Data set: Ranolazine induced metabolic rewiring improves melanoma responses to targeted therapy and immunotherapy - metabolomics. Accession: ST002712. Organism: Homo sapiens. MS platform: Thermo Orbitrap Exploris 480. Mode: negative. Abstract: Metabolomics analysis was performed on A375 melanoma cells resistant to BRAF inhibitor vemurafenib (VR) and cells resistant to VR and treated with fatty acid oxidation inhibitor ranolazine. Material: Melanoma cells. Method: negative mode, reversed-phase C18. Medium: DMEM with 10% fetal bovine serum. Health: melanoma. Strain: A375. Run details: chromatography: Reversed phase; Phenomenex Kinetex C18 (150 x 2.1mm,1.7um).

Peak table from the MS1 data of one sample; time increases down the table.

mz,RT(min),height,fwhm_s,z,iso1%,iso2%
152.002,2.89,9.7e4,6,-,-,-
189.059,2.89,6.7e4,5,-,-,-
655.552,2.89,4.8e5,1,1,40,-
101.286,2.89,2.4e5,3,-,-,-
529.120,2.89,2.0e5,1,-,-,-
750.537,2.89,1.8e5,2,-,-,-
702.597,2.89,1.7e5,2,-,-,-
72.993,2.89,1.7e5,19,-,-,-
454.274,2.89,1.3e5,5,-,-,-
800.553,2.89,1.2e5,4,-,-,-
101.397,2.89,1.1e5,4,-,-,-
655.570,2.89,1.0e5,2,-,-,-
461.204,2.89,1.0e5,3,-,-,-
801.564,2.89,9.7e4,3,-,-,-
405.286,2.89,7.5e4,2,-,-,-
198.932,2.90,8.3e4,1,-,-,-
106.041,2.90,4.2e5,2,-,-,-
327.254,2.90,1.5e5,3,-,-,-
291.200,2.90,6.1e4,2,-,-,-
119.947,2.91,5.8e4,1,-,-,-
287.114,2.91,6.0e4,3,-,-,-
201.958,2.92,1.4e5,2,-,-,-
137.987,2.92,1.3e5,6,-,-,-
100.934,2.92,1.2e5,3,-,-,-
161.046,2.92,1.2e5,6,-,-,-
149.995,2.92,8.3e4,18,-,-,-
99.009,2.92,5.7e4,4,-,-,-
512.362,2.92,5.3e5,22,-,-,-
457.226,2.92,4.8e5,1,-,-,-
377.290,2.92,4.4e5,10,1,24,-
441.263,2.92,4.4e5,8,1,16,-
267.233,2.92,3.9e5,2,1,18,-
353.306,2.92,3.6e5,1,1,13,-
326.188,2.92,3.5e5,12,-,-,-
799.550,2.92,2.8e5,1,-,-,-
529.120,2.92,2.5e5,1,-,-,-
693.471,2.92,2.2e5,2,-,-,-
597.510,2.92,2.1e5,2,-,-,-
256.997,2.92,2.0e5,5,-,-,-
154.966,2.92,1.9e5,17,-,-,-
669.298,2.92,1.8e5,2,-,-,-
381.337,2.92,1.7e5,2,-,-,-
875.474,2.92,1.6e5,4,1,56,-
365.343,2.92,1.6e5,1,-,-,-
594.375,2.92,1.6e5,6,-,-,-
612.386,2.92,1.4e5,4,-,-,-
343.268,2.92,1.3e5,2,-,-,-
688.581,2.92,1.2e5,6,-,-,-
521.387,2.92,1.1e5,8,-,-,-
375.310,2.92,1.1e5,1,-,-,-
513.355,2.92,9.6e4,7,-,-,-
468.281,2.92,9.3e4,3,-,-,-
86.284,2.92,8.9e4,5,-,-,-
485.348,2.92,8.5e4,3,-,-,-
146.966,2.92,8.0e4,3,-,-,-
97.328,2.92,7.5e4,4,-,-,-
327.180,2.92,7.5e4,3,-,-,-
136.893,2.92,6.9e4,2,-,-,-
509.349,2.92,6.6e4,3,-,-,-
199.007,2.92,2.3e5,6,-,-,-
525.201,2.92,1.5e5,5,-,-,-
701.540,2.92,9.4e4,3,-,-,-
119.035,2.92,8.1e4,3,-,-,-
171.048,2.92,8.1e4,4,-,-,-
165.041,2.92,7.6e4,3,-,-,-
129.976,2.92,6.0e4,15,-,-,-
466.311,2.92,5.8e4,3,-,-,-
273.098,2.93,6.7e4,3,-,-,-
402.294,2.94,2.4e5,3,-,-,-
131.035,2.94,1.3e5,3,-,-,-
136.863,2.94,6.7e4,2,-,-,-
215.033,2.94,6.0e4,3,-,-,-
227.092,2.94,5.9e4,3,-,-,-
95.728,2.94,6.3e5,3,-,-,-
92.838,2.94,3.3e5,3,-,-,-
122.976,2.94,1.7e5,5,-,-,-
366.222,2.94,6.9e4,2,-,-,-
185.118,2.94,6.4e4,3,-,-,-
929.537,2.94,6.0e4,3,-,-,-
289.129,2.94,5.7e4,2,-,-,-
403.289,2.95,1.3e5,12,-,-,-
538.378,2.95,8.6e4,2,-,-,-
287.994,2.95,6.5e4,2,-,-,-
137.941,2.96,8.0e4,8,-,-,-
133.992,2.96,7.8e4,6,-,-,-
160.911,2.96,6.6e4,4,-,-,-
457.226,2.97,7.8e5,1,1,28,-
809.519,2.97,7.0e5,3,1,53,-
745.503,2.97,5.4e5,4,1,46,-
427.201,2.97,5.3e5,1,-,-,-
95.840,2.97,5.2e5,1,-,-,-
399.097,2.97,5.1e5,2,1,37,21
455.211,2.97,4.8e5,1,-,-,-
312.172,2.97,4.2e5,2,-,-,-
416.310,2.97,4.1e5,4,1,24,-
397.254,2.97,3.9e5,9,-,-,-
217.854,2.97,3.9e5,1,-,-,-
92.949,2.97,3.7e5,1,-,-,-
459.118,2.97,3.3e5,1,1,29,13
529.120,2.97,2.7e5,1,-,-,-
